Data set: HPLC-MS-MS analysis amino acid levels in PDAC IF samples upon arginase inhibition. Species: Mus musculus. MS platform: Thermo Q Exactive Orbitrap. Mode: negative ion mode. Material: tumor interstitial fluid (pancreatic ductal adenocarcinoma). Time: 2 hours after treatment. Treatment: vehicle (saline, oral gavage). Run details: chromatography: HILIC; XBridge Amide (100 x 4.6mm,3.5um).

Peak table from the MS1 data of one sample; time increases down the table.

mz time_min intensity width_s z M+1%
299.259 3.76 9.1e5 12 1 18
65.014 3.79 3.2e6 11 1 6
293.212 3.79 1.6e6 12 1 17
199.171 3.81 1.7e6 11 1 12
295.228 3.84 5.9e6 14 1 18
401.041 3.84 1.5e6 11 1 12
305.161 3.84 8.4e5 14 1 15
269.212 3.89 1.9e6 12 1 16
197.155 3.89 1.3e6 14 1 11
119.035 3.91 3.6e6 11 - -
128.035 3.91 1.7e6 11 - -
267.197 3.94 3.9e6 9 1 15
112.986 3.94 2.0e6 11 1 2
65.014 3.96 3.4e6 23 - -
279.197 3.99 4.8e6 9 1 17
243.197 3.99 2.8e6 9 1 15
195.139 3.99 1.5e6 9 1 11
241.181 4.01 1.3e7 9 1 14
60.017 4.01 4.5e6 49 - -
207.012 4.01 8.5e5 10 1 12
239.165 4.04 2.2e7 7 1 16
128.035 4.04 1.8e6 27 - -
311.223 4.06 1.1e6 10 1 18
385.200 4.08 3.0e7 7 1 18
237.150 4.08 1.9e6 7 1 14
134.895 4.08 1.7e6 7 - -
169.124 4.08 1.4e6 7 1 9
157.124 4.08 1.1e6 8 1 9
393.278 4.11 9.1e6 6 1 22
89.025 4.11 7.4e6 11 - -
213.150 4.11 5.9e6 7 1 13
215.165 4.11 3.8e6 8 1 11
239.033 4.11 1.6e6 20 1 8
365.247 4.11 9.4e5 6 1 16
165.092 4.11 8.2e5 7 1 9
187.134 4.13 1.8e6 8 1 10
214.988 4.13 1.7e6 16 1 6
351.218 4.13 1.7e6 8 1 20
217.003 4.20 5.5e6 21 1 6
61.988 4.22 2.2e6 6 - -
89.025 4.25 9.3e6 7 - -
89.025 4.30 9.7e6 20 - -
188.986 4.30 8.9e5 30 - -
156.991 4.32 9.4e6 30 - -
119.035 4.32 3.9e6 27 - -
116.072 4.32 1.7e6 64 - -
126.905 4.37 1.2e7 39 - -
141.017 4.37 1.1e7 86 1 4
129.056 4.37 7.6e6 17 - -
65.014 4.37 3.2e6 12 - -
88.041 4.37 1.4e6 57 - -
89.025 4.44 9.3e6 4 - -
119.035 4.46 3.8e6 28 - -
89.025 4.51 8.2e6 6 - -
134.895 4.51 1.3e6 6 - -
129.056 4.56 9.6e6 32 1 7
61.988 4.59 5.2e6 29 - -
61.018 4.61 2.4e6 16 - -
60.017 4.68 3.6e6 10 - -
254.982 4.73 4.1e6 29 1 5
146.966 4.73 1.9e6 54 - -
61.988 4.75 5.5e6 10 - -
134.895 4.75 4.5e6 13 - -
61.018 4.80 2.4e6 55 - -
60.017 4.97 3.4e6 7 - -
134.895 5.12 6.4e6 28 - -
89.025 5.12 5.2e6 15 - -
236.005 5.12 3.3e6 28 - -
136.892 5.12 2.2e6 37 - -
61.988 5.17 6.2e6 9 - -
65.014 5.19 3.7e6 33 - -
135.921 5.19 8.5e5 12 - -
119.947 5.22 8.0e5 13 - -
208.986 5.27 1.2e7 10 1 6
156.991 5.27 1.0e7 55 - -
61.988 5.27 7.0e6 9 - -
108.902 5.27 1.7e6 9 - -
132.947 5.27 1.6e6 9 - -
116.973 5.27 1.4e6 10 - -
110.899 5.27 1.1e6 9 - -
92.928 5.27 9.1e5 9 - -
233.030 5.29 5.1e6 12 1 8
116.929 5.29 4.5e6 9 - -
155.002 5.29 3.4e6 10 1 2
129.020 5.29 3.2e6 12 1 5
416.023 5.29 1.3e6 26 1 10
119.017 5.29 7.9e5 15 1 4
267.197 5.31 1.1e6 6 1 17
165.019 5.31 9.5e5 10 1 7
129.056 5.34 1.7e8 4 1 7
385.200 5.34 5.3e7 6 1 18
248.080 5.34 1.3e7 6 2 27
239.165 5.34 1.1e7 6 1 13
241.181 5.34 4.7e6 6 1 14
303.072 5.34 1.8e6 6 1 12
265.075 5.34 1.5e6 7 1 8
237.150 5.34 1.2e6 10 1 14
243.197 5.34 1.0e6 6 1 17
163.040 5.34 9.5e5 6 - -
447.135 5.34 8.2e5 4 - -
213.150 5.36 6.7e6 6 1 12
187.134 5.36 5.8e6 6 1 10
351.218 5.36 4.1e6 7 1 18
215.165 5.36 3.7e6 6 1 12
188.952 5.36 1.6e6 6 - -
357.156 5.36 1.2e6 6 1 17
297.135 5.36 1.2e6 6 - -
185.118 5.36 1.2e6 6 1 7
190.949 5.36 1.1e6 6 - -
160.041 5.36 1.1e6 6 - -
202.051 5.36 1.0e6 6 - -
165.092 5.36 9.8e5 6 1 11
229.058 5.39 8.8e6 7 1 7
60.017 5.39 3.8e6 19 - -
178.051 5.39 9.6e5 7 1 8
387.195 5.41 8.2e5 9 1 24
133.992 5.43 2.7e6 9 1 3
135.012 5.46 1.9e7 9 1 4
261.138 5.48 7.3e6 9 1 11
285.182 5.48 7.1e6 9 1 14
65.015 5.48 2.6e6 6 - -
89.025 5.53 4.9e6 10 - -
115.040 5.60 1.4e7 14 1 6
149.061 5.60 1.6e6 13 1 8
289.057 5.60 1.5e6 13 1 11
125.036 5.67 1.2e7 12 1 5
135.045 5.67 7.2e6 12 1 8
65.015 5.67 3.6e6 19 - -
374.222 5.67 2.7e6 10 1 17
188.072 5.67 2.7e6 12 1 11
159.103 5.77 2.8e6 12 1 8
383.245 5.79 1.0e6 13 1 22
89.025 5.82 5.7e6 6 - -
436.284 5.82 1.4e6 9 1 22
78.919 5.89 1.2e6 7 - -
80.917 5.89 1.1e6 7 - -
165.056 5.89 9.2e5 10 1 8
480.310 5.89 9.0e5 6 1 26
487.306 5.91 6.0e6 9 1 24
88.041 5.96 1.3e6 7 - -
277.060 5.98 5.9e6 11 1 11
241.083 5.98 2.9e6 10 1 9
301.104 5.98 2.3e6 9 1 11
393.278 5.98 1.5e6 6 1 21
112.023 5.98 1.1e6 6 - -
121.030 6.01 2.9e6 12 1 7
61.018 6.01 2.3e6 27 - -
78.919 6.03 7.6e6 6 - -
321.010 6.03 4.8e6 10 1 9
111.020 6.08 4.4e7 10 1 4
80.917 6.08 1.2e7 9 - -
78.919 6.11 1.1e7 12 - -
252.936 6.11 6.0e6 12 1 6
60.017 6.13 3.4e6 22 - -
131.071 6.13 1.4e6 13 1 6
89.025 6.15 9.6e6 26 - -
88.041 6.15 1.3e6 54 - -
166.051 6.15 9.7e5 11 1 8
270.946 6.15 8.2e5 11 1 8
134.895 6.18 8.7e5 6 - -
465.167 6.20 1.1e7 7 1 17
369.229 6.20 9.5e5 7 1 21
202.109 6.20 8.9e5 7 1 8
89.025 6.23 9.0e6 6 - -
306.994 6.23 2.2e6 9 1 8
227.068 6.25 1.4e6 9 1 8
287.089 6.25 7.8e5 9 1 10
263.044 6.27 7.7e6 9 1 8
65.015 6.27 3.0e6 48 - -
291.072 6.35 8.6e5 9 1 12
149.028 6.37 8.2e5 9 - -
117.056 6.39 1.5e7 9 1 5
131.071 6.39 2.4e6 9 1 6
172.098 6.39 1.1e6 7 1 8
87.009 6.42 6.2e7 6 1 4
178.051 6.42 4.1e6 9 1 8
61.988 6.42 2.8e6 15 - -
87.009 6.46 5.7e7 10 1 4
99.009 6.46 4.2e6 7 1 4
60.017 6.46 3.6e6 6 - -
133.051 6.46 1.1e6 9 1 5
142.999 6.49 1.8e7 17 1 5
173.009 6.49 1.4e7 16 1 6
261.025 6.49 1.1e7 12 1 9
279.036 6.49 8.1e6 9 1 9
278.052 6.49 1.3e6 10 1 9
191.020 6.49 1.3e6 25 1 7
208.986 6.51 2.1e7 32 1 6
60.017 6.51 3.5e6 9 1 1
111.009 6.51 2.2e6 14 1 5
71.014 6.51 2.1e6 6 - -
112.988 6.51 1.2e6 16 1 5
85.030 6.51 1.2e6 16 1 3
89.025 6.54 1.3e7 6 - -
226.013 6.54 4.8e6 19 1 7
129.019 6.54 4.0e6 20 1 5
190.036 6.54 1.2e6 16 1 6
71.014 6.59 5.3e6 10 1 3
233.030 6.59 2.0e6 15 1 8
217.003 6.61 4.6e6 52 1 5
129.056 6.61 1.4e6 17 - -
201.026 6.61 7.8e5 25 - -
137.036 6.64 3.2e6 4 - -
158.989 6.64 8.2e5 20 1 4
89.025 6.66 1.5e7 9 - -
119.035 6.66 3.9e6 123 - -
71.014 6.68 5.6e6 13 1 3
137.036 6.71 5.8e6 7 1 6
141.017 6.73 1.8e7 22 1 4
156.991 6.73 1.2e7 58 - -
135.031 6.73 9.8e6 10 1 5
243.062 6.73 2.0e6 9 1 9
103.040 6.73 1.3e6 6 1 5
166.018 6.73 9.0e5 10 1 4
112.052 6.75 1.5e6 11 1 4
226.997 6.78 4.0e7 7 1 7
89.025 6.78 1.6e7 4 - -
134.895 6.78 7.6e6 6 - -
279.039 6.78 4.4e6 9 1 9
60.017 6.78 3.4e6 15 - -
136.892 6.78 2.3e6 6 - -
92.928 6.80 1.6e6 4 - -
116.973 6.80 9.2e5 22 - -
89.025 6.83 1.5e7 7 - -
94.925 6.83 1.2e6 15 - -
130.889 6.83 1.2e6 9 - -
128.892 6.83 1.1e6 9 - -
110.899 6.85 1.6e6 15 - -
208.935 6.85 9.9e5 9 - -
89.025 6.93 1.8e7 9 - -
124.992 6.98 7.8e5 17 1 3
70.946 7.03 1.0e6 13 - -
72.943 7.03 7.9e5 11 - -
117.019 7.06 4.0e6 14 1 5
145.051 7.06 3.4e6 12 1 5
94.991 7.06 9.7e5 17 1 2
133.052 7.08 5.0e6 14 - -
116.035 7.08 1.4e6 19 - -
128.035 7.11 2.2e7 15 1 6
157.037 7.11 1.6e7 6 1 4
92.928 7.11 3.0e6 7 - -
61.988 7.11 2.9e6 15 - -
267.073 7.11 2.8e6 4 1 9
134.895 7.11 2.5e6 4 - -
108.902 7.11 2.4e6 26 - -
94.925 7.11 2.0e6 7 - -
110.899 7.11 1.7e6 9 - -
75.009 7.11 1.4e6 36 - -
185.022 7.11 1.1e6 6 - -
158.082 7.11 8.6e5 24 1 9
226.996 7.13 1.3e7 7 1 6
293.034 7.13 4.5e6 13 1 8
208.935 7.13 3.4e6 6 - -
141.017 7.13 3.2e6 7 - -
298.990 7.13 2.9e6 6 - -
129.019 7.13 2.4e6 7 1 5
208.986 7.13 2.4e6 6 1 5
191.020 7.13 2.2e6 6 1 6
303.050 7.13 2.1e6 6 - -
142.051 7.13 1.9e6 14 1 6
300.040 7.13 1.8e6 6 1 8
173.009 7.13 1.7e6 7 - -
142.999 7.13 1.6e6 7 1 5
60.017 7.13 1.5e6 9 - -
210.932 7.13 1.4e6 6 - -
147.030 7.13 1.0e6 7 - -
99.009 7.13 1.0e6 7 - -
173.004 7.13 8.5e5 6 - -
151.026 7.16 6.3e7 7 1 5
174.099 7.16 1.0e7 8 - -
164.072 7.16 8.6e6 8 1 8
203.083 7.16 2.2e6 6 1 11
89.001 7.16 1.7e6 6 - -
187.002 7.16 1.5e6 11 - -
156.991 7.16 1.4e6 9 - -
89.033 7.16 1.2e6 8 - -
136.892 7.16 1.1e6 10 - -
152.023 7.16 7.8e5 6 - -
218.103 7.18 1.6e7 8 1 8
125.001 7.18 1.3e7 6 1 3
103.040 7.18 7.0e6 28 - -
254.080 7.18 6.2e6 8 1 8
171.028 7.18 1.4e6 43 - -
89.025 7.21 1.4e9 4 1 5
137.105 7.21 8.3e6 6 - -
221.012 7.23 1.8e7 16 1 4
179.056 7.23 1.3e7 8 1 6
130.051 7.23 2.5e6 14 1 7
162.957 7.23 1.7e6 14 - -
148.980 7.23 8.5e5 14 - -
89.025 7.25 1.8e9 13 1 4
217.012 7.25 3.8e6 11 1 8
201.038 7.25 3.7e6 10 1 10
71.014 7.25 1.1e6 16 - -
146.983 7.28 2.0e6 14 - -
187.042 7.30 7.4e7 14 1 6
186.046 7.30 1.8e7 14 1 7
89.019 7.30 1.9e6 6 - -
89.030 7.30 1.7e6 11 - -
89.031 7.30 1.6e6 11 - -
253.093 7.30 1.4e6 10 - -
115.021 7.30 1.4e6 15 - -
199.038 7.32 1.1e7 10 1 6
89.035 7.32 1.8e6 11 - -
89.028 7.35 8.5e6 11 - -
89.015 7.35 2.4e6 17 - -
209.067 7.35 1.4e6 8 1 11
157.012 7.35 1.3e6 14 - -
223.082 7.35 1.1e6 14 1 8
241.085 7.37 1.6e6 13 1 9
91.004 7.37 1.5e6 11 - -
160.062 7.39 8.2e5 10 - -
90.028 7.44 1.7e7 13 - -
112.986 7.44 9.3e5 18 - -
136.101 7.44 8.1e5 13 - -
137.105 7.46 2.8e7 13 1 0
130.087 7.46 2.7e7 24 1 6
127.001 7.46 3.1e6 7 1 3
89.048 7.46 1.7e6 16 - -
142.975 7.46 1.6e6 26 1 5
152.996 7.46 9.1e5 10 - -
137.036 7.51 2.1e6 11 1 6
256.059 7.56 4.3e6 10 1 8
258.075 7.56 1.1e6 10 1 9
243.062 7.56 7.8e5 9 1 8
154.058 7.58 1.9e7 10 - -
148.044 7.58 1.4e7 10 1 4
75.009 7.58 6.9e6 6 1 2
142.999 7.58 1.4e6 17 1 6
88.994 7.58 9.8e5 7 - -
131.035 7.58 8.6e5 12 - -
119.035 7.61 5.0e6 33 - -
187.038 7.63 2.6e6 10 1 6
151.061 7.63 2.1e6 12 1 5
173.009 7.63 9.0e5 27 - -
187.042 7.65 9.4e6 9 1 6
186.046 7.65 2.1e6 7 - -
197.808 7.65 2.0e6 9 - -
151.026 7.65 1.4e6 9 - -
173.026 7.65 1.2e6 7 - -
108.902 7.65 1.1e6 7 - -
199.805 7.65 9.5e5 9 - -
92.928 7.65 9.3e5 7 - -
221.012 7.65 7.9e5 12 - -
60.017 7.68 1.6e6 10 - -
89.025 7.70 2.2e8 16 1 4
146.046 7.70 7.0e6 10 1 4
195.811 7.70 1.6e6 9 - -
145.014 7.70 1.2e6 13 - -
65.014 7.73 1.1e6 21 - -
217.003 7.75 1.9e6 30 1 6
222.135 7.75 9.2e5 16 - -
128.035 7.78 3.0e7 11 1 5
134.049 7.78 1.8e6 10 - -
190.094 7.80 1.1e7 11 - -
180.067 7.80 8.4e6 11 - -
89.022 7.80 1.7e6 30 - -
272.054 7.80 1.1e6 9 1 8
146.082 7.80 8.7e5 11 1 7
60.017 7.82 2.3e6 11 - -
116.072 7.85 4.6e7 13 1 5
122.086 7.85 2.7e7 13 1 0
121.082 7.85 9.5e5 10 - -
105.019 7.89 4.1e6 6 1 4
75.009 7.89 1.8e6 23 - -
286.978 7.89 1.1e6 14 - -
124.007 7.92 2.2e8 10 1 0
249.022 7.92 9.5e6 9 1 4
125.011 7.92 5.0e6 10 - -
125.007 7.92 1.6e6 11 - -
88.041 7.92 1.4e6 43 - -
79.957 7.92 1.1e6 11 - -
206.010 7.92 8.1e5 16 - -
60.017 7.94 2.4e6 9 - -
165.019 7.94 2.2e6 13 1 7
121.030 7.94 1.0e6 95 1 9
114.056 8.04 2.1e7 12 1 5
217.048 8.04 2.8e6 9 1 6
304.071 8.04 1.6e6 10 1 8
127.001 8.04 8.8e5 11 - -
120.070 8.06 1.2e7 12 - -
181.072 8.06 3.2e6 10 1 5
71.014 8.06 2.3e6 6 - -
65.014 8.06 1.3e6 6 - -
135.030 8.11 5.9e7 13 1 4
101.024 8.11 7.9e6 6 - -
131.035 8.11 4.5e6 13 1 5
315.093 8.11 2.8e6 11 1 9
245.043 8.11 1.3e6 9 1 4
89.025 8.13 1.4e8 16 - -
85.030 8.13 4.3e6 6 1 5
61.018 8.16 1.8e6 19 - -
215.033 8.18 6.2e7 14 1 6
179.056 8.18 5.7e7 11 1 6
167.021 8.18 2.0e7 9 1 5
239.077 8.18 1.4e7 11 1 7
161.046 8.18 1.3e7 13 1 5
119.035 8.18 1.1e7 16 1 4
101.024 8.18 1.0e7 11 1 4
113.024 8.18 7.5e6 11 1 5
